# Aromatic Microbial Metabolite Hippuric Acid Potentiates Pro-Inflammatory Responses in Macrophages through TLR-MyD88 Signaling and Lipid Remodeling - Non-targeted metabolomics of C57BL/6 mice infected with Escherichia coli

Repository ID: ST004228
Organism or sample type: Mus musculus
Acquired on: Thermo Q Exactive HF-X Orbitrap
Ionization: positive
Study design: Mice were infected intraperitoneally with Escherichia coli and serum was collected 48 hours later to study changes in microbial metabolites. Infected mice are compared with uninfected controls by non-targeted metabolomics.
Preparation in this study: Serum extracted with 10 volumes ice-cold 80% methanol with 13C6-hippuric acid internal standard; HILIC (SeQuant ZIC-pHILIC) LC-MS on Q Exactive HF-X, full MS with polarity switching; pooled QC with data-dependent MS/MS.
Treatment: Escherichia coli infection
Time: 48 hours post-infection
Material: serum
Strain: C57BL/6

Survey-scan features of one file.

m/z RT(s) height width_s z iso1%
560.3360 116 5.6e5 6 - -
379.2122 116 4.8e5 17 - -
356.2801 116 4.2e5 6 - -
163.1122 116 3.2e5 13 - -
95.0495 116 3.1e5 13 - -
185.0820 116 3.1e5 7 - -
212.1498 117 4.4e6 7 - -
426.3224 117 2.8e6 6 - -
402.2131 117 2.8e6 4 - -
414.3222 117 2.8e6 6 - -
416.3379 117 2.8e6 6 1 27
160.0973 117 2.6e6 6 - -
386.2908 117 2.3e6 3 - -
344.2804 117 1.9e6 6 - -
388.3066 117 1.8e6 3 - -
355.2638 117 1.7e6 6 - -
185.1290 117 1.5e6 9 - -
342.2648 117 1.4e6 4 - -
133.0863 117 1.3e6 7 - -
512.3362 117 1.2e6 6 - -
373.2746 117 1.1e6 4 - -
240.2327 117 9.5e5 6 - -
156.1024 117 9.1e5 12 - -
202.1079 117 8.8e5 7 - -
533.0409 117 8.6e5 7 - -
138.0918 117 7.1e5 4 - -
276.1448 117 5.8e5 6 - -
185.1178 117 5.6e5 32 - -
149.0966 117 5.2e5 6 - -
363.2172 117 5.1e5 7 - -
322.2127 117 3.8e5 8 - -
207.1386 117 3.2e5 15 - -
360.2023 117 3.0e5 50 - -
114.0917 118 6.0e6 56 - -
222.0532 118 5.3e6 16 - -
158.0817 118 4.7e6 3 - -
224.0382 118 3.4e6 7 - -
115.0870 118 2.9e6 4 - -
167.1072 118 2.1e6 4 - -
172.0973 118 2.0e6 4 - -
208.1549 118 1.9e6 4 - -
89.0600 118 1.7e6 6 - -
130.0867 118 1.6e6 6 - -
124.0858 118 1.4e6 3 - -
143.0820 118 1.4e6 6 - -
146.0816 118 1.1e6 4 - -
144.0660 118 1.1e6 3 - -
188.0923 118 9.5e5 4 - -
83.0494 118 7.8e5 7 - -
257.1502 118 7.3e5 7 - -
378.0722 118 6.8e5 3 - -
214.1079 118 5.9e5 10 - -
220.1186 118 5.7e5 3 - -
361.0454 118 5.2e5 4 - -
228.1237 118 5.1e5 7 - -
313.1764 118 4.6e5 37 - -
210.1130 118 3.1e5 6 - -
124.0973 119 8.3e5 11 - -
202.1807 119 5.6e5 9 - -
246.1342 119 4.9e5 15 - -
125.1078 119 4.0e5 10 - -
357.3007 119 3.7e5 21 - -
101.0713 119 2.9e5 10 - -
239.1066 120 7.4e5 7 - -
147.0809 120 3.9e5 15 - -
205.0865 120 2.9e5 46 - -
156.9912 120 2.8e5 8 - -
53.0235 122 1.0e6 16 - -
127.0756 122 4.1e5 7 - -
87.0556 122 3.7e5 13 - -
540.3292 122 2.8e5 18 - -
155.1296 122 2.5e5 13 - -
88.0760 123 4.4e6 137 - -
224.1287 123 3.5e6 16 - -
59.0607 123 2.0e6 60 - -
61.0400 123 1.8e6 29 - -
172.1166 123 1.7e6 12 - -
53.0231 123 1.3e6 16 - -
213.0954 123 7.8e5 15 - -
112.0873 123 7.2e5 21 - -
146.9808 123 5.3e5 20 - -
222.1130 123 5.1e5 16 - -
75.0556 123 3.9e5 12 - -
85.0763 123 3.6e5 13 - -
126.0554 123 3.0e5 19 - -
122.0816 124 2.2e6 20 - -
315.1591 124 9.7e5 11 - -
326.3788 124 6.3e5 17 - -
168.0694 124 4.5e5 15 - -
102.0666 124 3.3e5 13 - -
175.1487 124 2.6e5 9 - -
210.1495 124 2.5e5 30 - -
496.3620 124 2.5e5 9 - -
58.0654 124 2.5e5 12 - -
338.3424 125 3.9e5 41 - -
250.0516 125 2.8e5 17 - -
161.1329 125 2.5e5 36 - -
423.1839 125 2.5e5 10 - -
452.3226 125 2.4e5 9 - -
234.0777 126 2.5e6 18 1 7
212.1017 126 1.0e6 17 - -
111.0669 126 4.1e5 22 - -
225.1321 126 4.0e5 17 - -
236.1135 126 2.7e5 47 - -
346.2747 126 2.6e5 18 - -
95.0607 128 3.7e5 17 - -
237.1855 128 2.4e5 40 - -
369.3524 131 2.3e6 20 1 27
228.1783 136 2.7e5 12 - -
282.1376 136 2.5e5 15 - -
271.1785 138 3.3e5 20 - -
664.4586 138 2.8e5 36 - -
151.0969 144 5.6e6 9 - -
708.4081 146 3.2e5 28 - -
422.3402 147 2.7e5 43 - -
428.3744 149 3.2e5 41 - -
246.1706 149 2.6e5 16 - -
426.2774 149 2.6e5 21 - -
329.2482 150 3.1e5 40 - -
205.1229 150 3.1e5 47 - -
332.1862 151 3.2e5 37 - -
302.2201 151 2.7e5 39 - -
175.1163 152 2.5e5 35 - -
267.1725 153 3.9e5 41 - -
441.3331 154 1.1e6 27 - -
276.1964 155 6.0e5 41 - -
383.2183 155 3.4e5 47 - -
258.1706 155 3.1e5 28 - -
389.2546 155 2.9e5 18 - -
429.1877 155 2.6e5 39 - -
127.0757 157 4.9e5 43 - -
496.3578 157 3.6e5 11 - -
365.2077 157 3.1e5 26 - -
599.3914 157 2.9e5 37 - -
173.1654 157 2.6e5 39 - -
221.6720 159 3.7e6 26 2 16
89.0600 159 1.1e6 139 - -
152.1003 159 8.5e5 35 - -
133.0863 159 7.6e5 98 - -
394.2900 159 2.4e5 32 - -
172.1336 160 2.2e6 150 - -
313.1763 160 5.2e5 148 - -
460.2549 160 2.7e5 27 - -
257.1501 160 2.4e5 27 - -
104.1073 161 3.7e6 43 1 6
248.2226 161 1.6e6 21 - -
83.0606 161 1.6e6 116 - -
106.0866 161 3.3e5 25 - -
114.0917 162 5.9e6 44 - -
117.0913 162 3.5e5 44 - -
425.3464 162 2.8e5 27 - -
122.0968 163 6.8e5 18 - -
520.3180 163 4.0e5 21 - -
74.0603 163 3.1e5 10 - -
173.1371 163 2.6e5 26 - -
344.2285 164 4.5e5 68 - -
399.3307 164 3.5e5 31 - -
212.1497 165 2.3e6 93 - -
149.1177 165 1.9e6 138 - -
731.6077 165 5.7e5 13 1 56
131.1071 165 2.6e5 49 - -
478.2939 166 3.2e6 19 1 33
494.3252 166 3.1e6 28 1 35
526.2939 166 2.5e6 24 1 28
55.1484 166 2.0e6 25 - -
57.8150 166 1.3e6 29 - -
115.0870 166 1.1e6 13 - -
482.3251 166 1.1e6 22 1 33
124.0835 166 9.2e5 28 - -
543.3283 166 9.1e5 34 - -
166.1442 166 8.8e5 138 - -
343.2962 166 7.9e5 13 - -
427.3620 166 6.9e5 25 - -
55.2594 166 6.6e5 24 - -
130.0835 166 6.6e5 30 - -
485.3595 166 5.6e5 41 - -
242.1757 166 5.1e5 17 - -
130.0851 166 5.0e5 29 - -
283.1757 166 4.9e5 49 - -
55.2599 166 4.8e5 19 - -
480.3095 166 4.8e5 24 - -
58.0385 166 4.6e5 34 - -
482.3617 166 4.5e5 20 - -
57.9261 166 4.4e5 20 - -
361.0454 166 4.0e5 21 - -
63.1478 166 4.0e5 41 - -
58.0390 166 3.8e5 18 - -
400.2450 166 3.7e5 35 - -
508.3408 166 3.5e5 32 - -
442.3366 166 3.5e5 24 - -
440.3379 166 3.3e5 15 - -
57.9265 166 3.3e5 20 - -
480.2790 166 3.0e5 20 - -
63.1483 166 2.8e5 34 - -
379.2121 166 2.7e5 45 - -
60.4812 166 2.5e5 25 - -
502.2938 168 3.3e6 24 1 29
55.1480 168 2.8e6 26 - -
181.0613 168 2.0e6 6 - -
239.1493 168 1.8e6 165 - -
